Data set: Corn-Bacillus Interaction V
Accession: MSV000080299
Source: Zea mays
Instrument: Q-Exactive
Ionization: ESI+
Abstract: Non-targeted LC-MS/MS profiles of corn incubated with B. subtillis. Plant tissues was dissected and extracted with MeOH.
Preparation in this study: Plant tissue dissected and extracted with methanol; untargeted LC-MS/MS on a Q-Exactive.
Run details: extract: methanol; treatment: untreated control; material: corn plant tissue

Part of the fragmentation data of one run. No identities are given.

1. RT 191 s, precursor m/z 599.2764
118.0877 ... 93
121.0662 ... 63
145.0626 ... 64
149.0600 ... 112
153.0202 ... 75
177.0549 ... 124
181.0861 ... 120
182.0963 ... 77
184.0759 ... 70
192.0810 ... 79
209.0809 ... 340
210.0885 ... 133
241.0532 ... 77
326.1780 ... 299
327.1865 ... 75
329.0650 ... 221
470.2419 ... 93
599.2746 ... 999

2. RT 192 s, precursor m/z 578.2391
76.0226 ... 96
161.0988 ... 66
162.0222 ... 134
179.0512 ... 196
189.0933 ... 82
225.1162 ... 106
231.0469 ... 84
233.0631 ... 80
268.1415 ... 68
271.1042 ... 80
296.1308 ... 148
328.1575 ... 258
371.1651 ... 260
431.1851 ... 999
432.1885 ... 230
449.2030 ... 93
503.2064 ... 206
504.2178 ... 72

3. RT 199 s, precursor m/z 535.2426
84.0817 ... 144
85.0295 ... 51
109.0292 ... 48
162.0236 ... 36
165.1409 ... 171
286.1442 ... 251
287.0543 ... 999
287.1496 ... 107
288.0639 ... 186
289.0643 ... 43
299.0625 ... 43
354.1755 ... 65
387.1553 ... 38
387.2037 ... 145
388.2041 ... 60
398.1328 ... 130
432.1525 ... 45
464.1796 ... 200

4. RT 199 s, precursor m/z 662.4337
85.0291 ... 34
101.0967 ... 20
115.0763 ... 42
117.0911 ... 999
118.0951 ... 33
121.0649 ... 367
137.0261 ... 17
175.1332 ... 373
177.0347 ... 32
233.1755 ... 178
234.1820 ... 22
291.2215 ... 20
375.2491 ... 20
390.1758 ... 27
447.3531 ... 46
483.3638 ... 140

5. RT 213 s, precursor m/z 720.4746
101.0965 ... 34
115.0767 ... 64
117.0912 ... 999
124.9998 ... 39
127.0395 ... 40
140.0696 ... 51
152.9727 ... 38
175.1329 ... 464
195.0555 ... 36
233.1783 ... 167
354.3102 ... 35
380.0999 ... 80
454.0072 ... 40
541.3997 ... 49
566.7995 ... 50
575.3160 ... 67
718.3440 ... 44

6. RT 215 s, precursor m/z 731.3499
97.9827 ... 17
145.0006 ... 19
154.9177 ... 19
159.1835 ... 21
259.0806 ... 21
272.1023 ... 21
287.0585 ... 36
365.1142 ... 22
451.5349 ... 21
457.2152 ... 28
471.2294 ... 33
569.2943 ... 147
570.3021 ... 29
652.7322 ... 20
701.3887 ... 23
731.3467 ... 999

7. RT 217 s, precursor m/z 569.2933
86.0973 ... 13
140.0700 ... 33
148.0750 ... 7
162.1149 ... 7
165.0332 ... 7
184.0736 ... 106
194.0472 ... 12
281.1396 ... 31
331.1006 ... 10
407.2474 ... 37
408.2488 ... 10
499.2255 ... 30
569.2935 ... 999

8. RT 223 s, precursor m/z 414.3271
81.0701 ... 36
88.1122 ... 34
90.0551 ... 132
105.0711 ... 26
119.0869 ... 22
184.1336 ... 32
198.1518 ... 30
210.1489 ... 31
228.1992 ... 24
242.1752 ... 49
254.2114 ... 220
255.2196 ... 40
260.1857 ... 138
272.2219 ... 999
273.2253 ... 181
396.3115 ... 175
397.3157 ... 70
414.3213 ... 148

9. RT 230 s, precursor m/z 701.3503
85.0289 ... 28
93.0706 ... 36
95.0501 ... 36
107.0856 ... 83
119.0869 ... 37
121.1025 ... 43
133.1030 ... 43
138.0566 ... 38
154.0520 ... 62
166.0502 ... 540
167.0553 ... 51
178.0525 ... 151
189.1144 ... 37
194.0450 ... 999
195.0533 ... 106
212.0556 ... 166
275.2002 ... 216
447.3588 ... 39

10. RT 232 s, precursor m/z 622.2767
167.0451 ... 44
203.0460 ... 46
221.0542 ... 83
251.0677 ... 55
278.0750 ... 147
287.0598 ... 41
347.1716 ... 50
349.1811 ... 349
350.1912 ... 72
475.2258 ... 116
476.2368 ... 45
493.2348 ... 819
494.2378 ... 283
495.2363 ... 68
577.2552 ... 78
604.2739 ... 76
605.2577 ... 60
622.2774 ... 999

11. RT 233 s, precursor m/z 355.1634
81.0701 ... 26
90.9767 ... 33
160.0371 ... 246
161.0407 ... 26
162.0531 ... 40
174.0530 ... 52
175.0605 ... 197
176.0656 ... 31
177.0758 ... 27
188.0683 ... 281
189.0715 ... 30
201.0756 ... 29
202.0839 ... 999
203.0913 ... 758
204.0960 ... 102
220.9345 ... 37
323.1364 ... 56
355.1631 ... 622

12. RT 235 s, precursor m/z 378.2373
81.0707 ... 36
105.0710 ... 33
121.0648 ... 86
138.0930 ... 51
152.0724 ... 29
163.1139 ... 35
180.1020 ... 999
181.1080 ... 125
181.1250 ... 34
182.1178 ... 186
227.1287 ... 65
254.1749 ... 444
269.1283 ... 98
291.1940 ... 47
301.1539 ... 53
327.1788 ... 28
336.2959 ... 30
346.2069 ... 29

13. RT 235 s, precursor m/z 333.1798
81.0707 ... 10
105.0711 ... 30
136.0770 ... 10
136.1122 ... 44
150.0933 ... 30
152.0726 ... 27
164.1071 ... 44
166.0882 ... 28
174.0928 ... 10
180.1020 ... 999
181.1055 ... 130
182.1181 ... 142
183.1231 ... 29
241.1376 ... 20
269.1281 ... 71
301.1589 ... 24

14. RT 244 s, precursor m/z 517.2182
81.0706 ... 14
95.0499 ... 15
107.0865 ... 13
133.1026 ... 15
134.9833 ... 42
137.0614 ... 70
184.0759 ... 45
277.1843 ... 43
305.1081 ... 34
349.1987 ... 107
405.1750 ... 44
405.2249 ... 999
406.2279 ... 259
407.2398 ... 46
423.2401 ... 17
454.2285 ... 16
474.3615 ... 17
517.2175 ... 202

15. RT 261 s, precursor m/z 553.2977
86.0966 ... 96
104.1076 ... 11
125.0002 ... 45
184.0734 ... 826
185.0442 ... 27
185.0770 ... 86
259.0802 ... 9
331.1059 ... 26
391.2504 ... 11
455.2321 ... 9
483.2289 ... 36
484.2282 ... 9
553.2980 ... 999

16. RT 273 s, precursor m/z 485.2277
81.0707 ... 29
93.0709 ... 32
95.0865 ... 40
133.1030 ... 26
134.9818 ... 197
135.1185 ... 40
179.1434 ... 54
180.0684 ... 42
200.1462 ... 33
209.0215 ... 26
317.2101 ... 53
373.1676 ... 26
373.2353 ... 999
374.2391 ... 268
375.2484 ... 40
391.2533 ... 41
469.2324 ... 53
485.2267 ... 232

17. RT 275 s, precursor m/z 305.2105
81.0701 ... 490
83.0857 ... 268
91.0542 ... 308
93.0700 ... 253
95.0492 ... 255
105.0700 ... 863
107.0857 ... 242
109.0651 ... 291
119.0857 ... 334
133.1015 ... 335
145.1029 ... 235
149.0980 ... 228
175.1118 ... 268
193.1224 ... 999
225.1487 ... 827
273.1852 ... 254
274.1857 ... 229
289.1849 ... 228

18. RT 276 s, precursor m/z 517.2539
81.0706 ... 41
95.0865 ... 21
105.0708 ... 18
107.0863 ... 36
119.0868 ... 23
134.9817 ... 80
140.0682 ... 73
184.0759 ... 47
209.0205 ... 19
332.2647 ... 88
349.2415 ... 66
350.2445 ... 19
405.2105 ... 39
405.2616 ... 999
406.2646 ... 313
407.2726 ... 35
423.2812 ... 54
517.2538 ... 297

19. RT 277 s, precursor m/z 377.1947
81.0707 ... 26
91.0550 ... 24
93.0708 ... 31
95.0498 ... 24
105.0699 ... 185
107.0864 ... 26
119.0863 ... 31
135.0434 ... 78
195.1022 ... 23
219.0996 ... 811
237.1137 ... 71
291.1572 ... 185
331.1904 ... 55
333.1720 ... 72
333.2077 ... 26
346.1993 ... 378
361.2050 ... 23
377.1927 ... 999

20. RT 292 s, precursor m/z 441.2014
81.0698 ... 18
105.0695 ... 21
107.0852 ... 19
134.9818 ... 450
209.1152 ... 43
243.0901 ... 32
254.2113 ... 26
255.0751 ... 52
267.1220 ... 28
268.2270 ... 51
286.2373 ... 137
329.2084 ... 705
330.2118 ... 174
343.1288 ... 19
347.2195 ... 800
348.2227 ... 206
424.3421 ... 94
441.2015 ... 999

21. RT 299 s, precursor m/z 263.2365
79.0545 ... 253
81.0700 ... 999
83.0857 ... 227
91.0543 ... 178
93.0700 ... 415
95.0855 ... 950
107.0855 ... 364
109.1012 ... 736
119.0855 ... 311
121.1013 ... 392
123.1168 ... 362
133.1011 ... 341
135.1169 ... 300
147.1167 ... 214
161.1327 ... 219
165.1639 ... 187
175.1480 ... 181
245.2261 ... 601

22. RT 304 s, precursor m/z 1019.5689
83.0857 ... 10
97.1012 ... 11
176.9925 ... 12
195.0029 ... 295
196.0064 ... 10
311.2574 ... 44
312.2607 ... 11
335.2577 ... 30
505.2537 ... 93
506.2564 ... 26
537.3033 ... 999
538.3065 ... 327
539.3089 ... 44

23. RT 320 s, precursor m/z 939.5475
497.1812 ... 161
498.1828 ... 83
524.1677 ... 119
525.1838 ... 62
529.2064 ... 57
556.1955 ... 478
557.1978 ... 286
558.1976 ... 87
569.2044 ... 95
570.2076 ... 64
597.1987 ... 148
598.1993 ... 78
629.2244 ... 999
630.2272 ... 593
631.2252 ... 171
661.2507 ... 593
662.2534 ... 344
663.2513 ... 122

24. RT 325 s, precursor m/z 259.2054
105.0699 ... 629
107.0868 ... 216
117.0698 ... 391
119.0855 ... 559
131.0856 ... 518
133.1012 ... 557
145.1011 ... 629
147.1169 ... 392
157.1031 ... 230
159.1170 ... 999
161.1329 ... 398
171.1192 ... 224
173.1327 ... 552
175.1507 ... 235
185.1328 ... 272
199.1480 ... 266
241.1954 ... 402
259.2089 ... 867

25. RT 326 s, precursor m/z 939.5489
497.1812 ... 175
498.1850 ... 79
524.1680 ... 119
525.1696 ... 76
529.2063 ... 59
556.1955 ... 531
557.1977 ... 318
558.1974 ... 109
569.2042 ... 79
570.2069 ... 62
597.1987 ... 176
598.2009 ... 94
629.2245 ... 999
630.2272 ... 560
631.2255 ... 203
661.2507 ... 582
662.2538 ... 352
663.2515 ... 135

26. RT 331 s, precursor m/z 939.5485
497.1811 ... 185
498.1842 ... 94
524.1678 ... 110
525.1709 ... 67
529.2068 ... 46
556.1956 ... 620
557.1978 ... 350
558.1961 ... 108
569.2036 ... 98
570.2073 ... 59
597.1981 ... 145
598.2011 ... 70
629.2247 ... 999
630.2272 ... 604
631.2258 ... 188
661.2509 ... 597
662.2536 ... 333
663.2512 ... 115

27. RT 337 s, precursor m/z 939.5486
497.1808 ... 153
498.1832 ... 70
524.1677 ... 103
525.1692 ... 50
529.2067 ... 39
556.1954 ... 625
557.1978 ... 337
558.1963 ... 114
569.2038 ... 86
570.2065 ... 51
597.1984 ... 133
598.2010 ... 68
629.2245 ... 999
630.2271 ... 552
631.2256 ... 177
661.2507 ... 493
662.2534 ... 318
663.2523 ... 101

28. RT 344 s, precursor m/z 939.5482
497.1808 ... 165
498.1837 ... 76
524.1674 ... 100
525.1698 ... 61
529.2069 ... 40
556.1957 ... 630
557.1980 ... 377
558.1962 ... 109
569.2036 ... 86
570.2073 ... 52
597.1985 ... 125
598.2010 ... 67
629.2247 ... 999
630.2273 ... 575
631.2255 ... 196
661.2507 ... 516
662.2535 ... 307
663.2526 ... 104

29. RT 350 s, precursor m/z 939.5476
497.1807 ... 224
498.1837 ... 98
524.1683 ... 115
525.1699 ... 75
529.2078 ... 48
556.1956 ... 760
557.1981 ... 418
558.1956 ... 123
569.2034 ... 99
570.2071 ... 65
597.1990 ... 128
598.2014 ... 80
629.2247 ... 999
630.2273 ... 572
631.2254 ... 178
661.2507 ... 506
662.2535 ... 298
663.2521 ... 80

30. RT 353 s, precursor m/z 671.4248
83.0863 ... 39
89.0597 ... 54
95.0865 ... 41
97.1020 ... 34
168.0680 ... 37
255.0760 ... 85
269.0925 ... 101
297.0870 ... 125
315.0968 ... 390
316.1003 ... 92
343.0923 ... 140
375.0739 ... 42
375.1189 ... 999
376.1221 ... 239
393.1290 ... 478
394.1327 ... 88
568.4313 ... 37
573.4893 ... 60

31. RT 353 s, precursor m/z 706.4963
327.0775 ... 137
328.0806 ... 27
383.1407 ... 391
384.1439 ... 69
439.2032 ... 647
440.2066 ... 146
495.2658 ... 999
496.2689 ... 262
497.2715 ... 37
551.3282 ... 542
552.3315 ... 169
553.3350 ... 21
607.3911 ... 656
608.3944 ... 222
609.3981 ... 35
663.4537 ... 440
664.4570 ... 163
665.4606 ... 31

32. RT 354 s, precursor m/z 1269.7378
460.2243 ... 26
461.2323 ... 40
462.2368 ... 11
547.2701 ... 225
548.2729 ... 85
607.2914 ... 999
608.2944 ... 408
609.2971 ... 43

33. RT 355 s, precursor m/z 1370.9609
327.0781 ... 45
383.1409 ... 180
384.1440 ... 46
439.2033 ... 444
440.2068 ... 138
495.2658 ... 999
496.2691 ... 363
497.2729 ... 42
551.3283 ... 530
552.3317 ... 227
553.3358 ... 30
607.3912 ... 491
608.3946 ... 229
609.3970 ... 38
663.4539 ... 692
664.4572 ... 341
665.4589 ... 60
708.5113 ... 61

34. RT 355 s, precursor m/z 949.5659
313.2790 ... 100
463.2221 ... 91
495.2477 ... 106
566.2599 ... 89
597.2474 ... 96
611.2610 ... 128
621.2462 ... 123
627.2610 ... 141
628.2500 ... 190
629.2614 ... 313
630.2668 ... 131
639.2438 ... 237
640.2657 ... 85
653.2692 ... 77
670.2644 ... 696
671.2706 ... 999
672.2741 ... 366
949.5609 ... 182

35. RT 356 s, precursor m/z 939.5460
497.1812 ... 176
498.1851 ... 84
524.1672 ... 97
525.1693 ... 59
529.2067 ... 42
556.1957 ... 697
557.1980 ... 370
558.1974 ... 140
569.2039 ... 88
570.2040 ... 48
597.1999 ... 122
598.1996 ... 65
629.2247 ... 999
630.2273 ... 559
631.2255 ... 181
661.2509 ... 493
662.2535 ... 299
663.2515 ... 107

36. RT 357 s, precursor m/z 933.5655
412.1753 ... 273
444.2009 ... 201
545.2210 ... 82
563.2303 ... 707
564.2303 ... 335
581.2535 ... 139
591.2248 ... 343
592.2415 ... 148
594.2528 ... 84
605.2540 ... 198
606.2585 ... 133
623.2501 ... 999
624.2531 ... 517
637.2764 ... 202
654.2758 ... 176
655.2754 ... 452
656.2938 ... 209
657.2706 ... 154

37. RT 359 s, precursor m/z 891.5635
423.2179 ... 772
424.2232 ... 282
481.2309 ... 101
495.2391 ... 219
496.2464 ... 177
509.2307 ... 113
511.2433 ... 99
527.2657 ... 132
568.2708 ... 131
569.2710 ... 253
570.2626 ... 309
571.2540 ... 705
572.2566 ... 204
612.2575 ... 838
613.2642 ... 999
614.2709 ... 287
849.5524 ... 138
891.5574 ... 169

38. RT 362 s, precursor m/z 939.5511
497.1814 ... 162
498.1835 ... 81
524.1667 ... 82
525.1682 ... 47
529.2085 ... 40
556.1955 ... 642
557.1975 ... 338
558.1957 ... 115
569.2035 ... 80
570.2048 ... 48
597.1984 ... 111
598.2009 ... 57
629.2245 ... 999
630.2269 ... 591
631.2259 ... 179
661.2507 ... 469
662.2531 ... 281
663.2520 ... 97

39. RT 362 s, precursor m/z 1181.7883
485.2338 ... 421
533.2654 ... 227
557.2548 ... 338
558.2729 ... 258
593.2876 ... 252
616.2683 ... 409
617.2733 ... 999
618.2781 ... 481
727.3946 ... 213
787.4058 ... 527
788.4246 ... 258
803.4153 ... 194
804.4066 ... 437
805.4153 ... 426
806.4345 ... 225
903.4891 ... 340
904.5139 ... 210
1181.7860 ... 513

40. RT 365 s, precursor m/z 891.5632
423.2182 ... 786
424.2222 ... 310
483.2404 ... 134
495.2389 ... 196
496.2466 ... 200
509.2294 ... 134
525.2491 ... 107
527.2645 ... 159
568.2670 ... 108
569.2759 ... 282
570.2615 ... 309
571.2546 ... 844
572.2579 ... 330
612.2584 ... 859
613.2641 ... 999
614.2682 ... 341
849.5516 ... 138
891.5612 ... 200

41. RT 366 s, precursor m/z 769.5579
117.0913 ... 78
146.0941 ... 67
242.1538 ... 217
243.1413 ... 114
260.1642 ... 202
270.1484 ... 269
288.1592 ... 404
289.1667 ... 80
298.1425 ... 67
306.1690 ... 282
316.1543 ... 239
317.1633 ... 68
334.1646 ... 921
335.1688 ... 163
352.1758 ... 999
353.1790 ... 203
408.2377 ... 226
447.3461 ... 73

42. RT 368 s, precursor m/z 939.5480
497.1814 ... 177
498.1842 ... 81
524.1682 ... 96
525.1676 ... 48
529.2067 ... 38
556.1956 ... 724
557.1977 ... 382
558.1964 ... 120
569.2032 ... 87
570.2064 ... 54
597.1984 ... 109
598.2013 ... 62
629.2245 ... 999
630.2272 ... 542
631.2255 ... 182
661.2507 ... 446
662.2532 ... 258
663.2520 ... 85

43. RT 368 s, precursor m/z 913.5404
445.1998 ... 128
459.2160 ... 176
473.2310 ... 427
474.2354 ... 163
495.2381 ... 400
496.2403 ... 147
517.2205 ... 999
518.2264 ... 719
519.2347 ... 296
531.2477 ... 105
573.2567 ... 85
590.2526 ... 125
591.2577 ... 590
592.2598 ... 262
593.2833 ... 107
635.2479 ... 551
636.2495 ... 220
913.5391 ... 354

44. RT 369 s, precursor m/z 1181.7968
476.2343 ... 135
485.2415 ... 407
533.2622 ... 269
557.2614 ... 146
592.2724 ... 107
593.2786 ... 120
616.2780 ... 130
617.2756 ... 999
618.2757 ... 458
661.3097 ... 251
727.3918 ... 250
787.4212 ... 422
788.4273 ... 134
804.4261 ... 421
805.4114 ... 490
903.5122 ... 370
904.5074 ... 135
1181.7861 ... 614

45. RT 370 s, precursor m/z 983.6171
81.0704 ... 61
95.0862 ... 42
335.2646 ... 84
337.2787 ... 83
432.2088 ... 111
450.2183 ... 48
475.2222 ... 93
476.2218 ... 66
535.2418 ... 116
536.2482 ... 103
547.2331 ... 274
548.2413 ... 173
549.2551 ... 47
607.2548 ... 999
608.2613 ... 809
609.2673 ... 239
886.5582 ... 144
887.5801 ... 94

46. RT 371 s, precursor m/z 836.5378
81.0705 ... 38
83.0860 ... 41
111.1181 ... 40
325.1226 ... 38
327.1382 ... 50
343.1291 ... 162
371.1264 ... 70
391.1155 ... 40
403.1501 ... 999
404.1527 ... 347
416.1580 ... 156
434.1760 ... 85
444.1614 ... 39
462.1664 ... 586
463.1760 ... 129
494.1918 ... 779
495.1950 ... 286
681.4620 ... 116

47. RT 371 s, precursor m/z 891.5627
423.2178 ... 579
424.2217 ... 209
483.2418 ... 68
495.2393 ... 132
496.2474 ... 125
509.2140 ... 122
527.2650 ... 115
568.2675 ... 98
569.2539 ... 224
570.2435 ... 254
571.2544 ... 677
572.2580 ... 235
612.2578 ... 840
613.2642 ... 999
614.2682 ... 320
849.5518 ... 120
850.5544 ... 81
891.5618 ... 180

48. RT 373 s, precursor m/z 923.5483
95.0866 ... 58
525.2172 ... 99
551.2046 ... 946
552.2087 ... 396
553.2224 ... 77
556.1945 ... 473
569.2133 ... 166
583.2517 ... 57
595.1950 ... 215
596.2081 ... 88
601.2433 ... 167
602.2599 ... 76
627.2273 ... 188
628.2374 ... 82
629.2236 ... 430
645.2326 ... 999
646.2338 ... 493
647.2548 ... 85

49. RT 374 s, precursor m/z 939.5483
497.1810 ... 235
498.1836 ... 111
524.1676 ... 107
525.1661 ... 62
529.2069 ... 41
556.1956 ... 930
557.1978 ... 506
558.1968 ... 172
569.2037 ... 109
570.2063 ... 71
597.1982 ... 135
598.2009 ... 68
629.2245 ... 999
630.2270 ... 587
631.2255 ... 193
661.2507 ... 432
662.2534 ... 258
663.2516 ... 90

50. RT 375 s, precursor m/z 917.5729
465.2300 ... 239
503.2442 ... 890
504.2466 ... 355
521.2564 ... 299
547.2335 ... 239
565.2451 ... 665
566.2474 ... 273
579.2606 ... 602
580.2660 ... 400
581.2390 ... 999
599.2495 ... 277
607.2549 ... 495
639.2819 ... 673
640.2875 ... 333
859.5367 ... 509
885.5510 ... 351
886.5558 ... 247
917.5754 ... 381

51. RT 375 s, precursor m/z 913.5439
445.1999 ... 220
459.2143 ... 187
469.1321 ... 118
473.2312 ... 440
474.2336 ... 252
495.2394 ... 433
496.2505 ... 133
517.2203 ... 999
518.2268 ... 774
519.2329 ... 252
531.2478 ... 114
590.2603 ... 155
591.2579 ... 719
592.2592 ... 316
635.2480 ... 673
636.2515 ... 316
637.2501 ... 145
913.5341 ... 315

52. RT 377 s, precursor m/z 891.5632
423.2181 ... 592
424.2220 ... 252
483.2417 ... 122
495.2390 ... 150
496.2502 ... 153
497.2295 ... 93
509.2286 ... 213
527.2648 ... 154
569.2626 ... 219
570.2442 ... 326
571.2546 ... 880
572.2583 ... 340
612.2577 ... 901
613.2637 ... 999
614.2680 ... 316
849.5521 ... 133
850.5542 ... 92
891.5616 ... 155

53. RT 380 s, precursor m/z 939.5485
497.1812 ... 193
498.1839 ... 95
524.1667 ... 93
556.1954 ... 996
557.1977 ... 511
558.1965 ... 174
569.2036 ... 93
570.2066 ... 62
597.1981 ... 103
598.2016 ... 63
601.2300 ... 107
602.2330 ... 93
629.2244 ... 999
630.2270 ... 549
631.2254 ... 178
661.2506 ... 396
662.2530 ... 215
663.2513 ... 85

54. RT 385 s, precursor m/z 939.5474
497.1814 ... 219
498.1841 ... 114
524.1661 ... 85
525.2212 ... 124
526.2196 ... 100
555.1875 ... 84
556.1952 ... 999
557.1974 ... 540
558.1963 ... 180
569.2032 ... 103
601.2298 ... 353
602.2324 ... 341
603.2307 ... 184
629.2244 ... 906
630.2270 ... 498
631.2256 ... 174
661.2507 ... 353
662.2532 ... 195

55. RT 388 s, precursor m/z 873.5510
95.0865 ... 28
435.2244 ... 35
461.2057 ... 64
462.2116 ... 60
463.2200 ... 45
507.2397 ... 51
534.2653 ... 27
535.1155 ... 31
535.2341 ... 999
536.2372 ... 396
537.2386 ... 51
567.2626 ... 51
575.5135 ... 30
594.2469 ... 158
595.2551 ... 810
596.2584 ... 350
597.2721 ... 39
873.5530 ... 275

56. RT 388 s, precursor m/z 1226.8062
161.0960 ... 12
163.1119 ... 12
188.0833 ... 17
203.1066 ... 122
204.1102 ... 13
217.1589 ... 22
219.1021 ... 13
219.1745 ... 70
259.1691 ... 999
260.1724 ... 164
275.1638 ... 10
447.3459 ... 11

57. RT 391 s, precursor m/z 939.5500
497.1815 ... 209
498.1841 ... 98
524.1667 ... 70
525.2122 ... 55
556.1955 ... 999
557.1978 ... 548
558.1962 ... 157
569.2032 ... 92
597.1993 ... 76
601.2300 ... 177
602.2323 ... 170
603.2317 ... 93
629.2248 ... 747
630.2274 ... 433
631.2260 ... 132
661.2516 ... 253
662.2534 ... 146
663.2500 ... 54

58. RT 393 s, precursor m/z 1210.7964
107.0503 ... 24
116.0224 ... 22
163.1125 ... 31
203.1066 ... 158
217.1617 ... 22
219.1751 ... 147
225.9357 ... 20
257.9416 ... 20
259.1441 ... 42
259.1690 ... 999
260.1718 ... 198
446.2146 ... 25
578.2721 ... 27
607.2729 ... 35
608.2679 ... 32
931.4905 ... 25
932.4969 ... 31
992.6796 ... 25

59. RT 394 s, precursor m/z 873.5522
390.1804 ... 15
435.2167 ... 31
461.1958 ... 72
462.2025 ... 68
463.2102 ... 46
494.2299 ... 15
507.2424 ... 41
521.2182 ... 23
535.2339 ... 999
536.2370 ... 370
537.2394 ... 47
563.2271 ... 17
567.2615 ... 39
594.2471 ... 189
595.2549 ... 810
596.2580 ... 347
597.2606 ... 45
873.5522 ... 253

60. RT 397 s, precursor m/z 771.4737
81.0707 ... 32
87.0448 ... 34
89.0607 ... 36
102.0678 ... 75
117.0923 ... 47
124.0807 ... 61
133.0875 ... 40
146.0937 ... 58
190.1231 ... 35
315.0670 ... 36
333.0714 ... 999
334.0748 ... 173
347.0871 ... 134
365.0982 ... 504
366.1008 ... 109
379.1139 ... 146
429.1297 ... 127
430.1412 ... 36
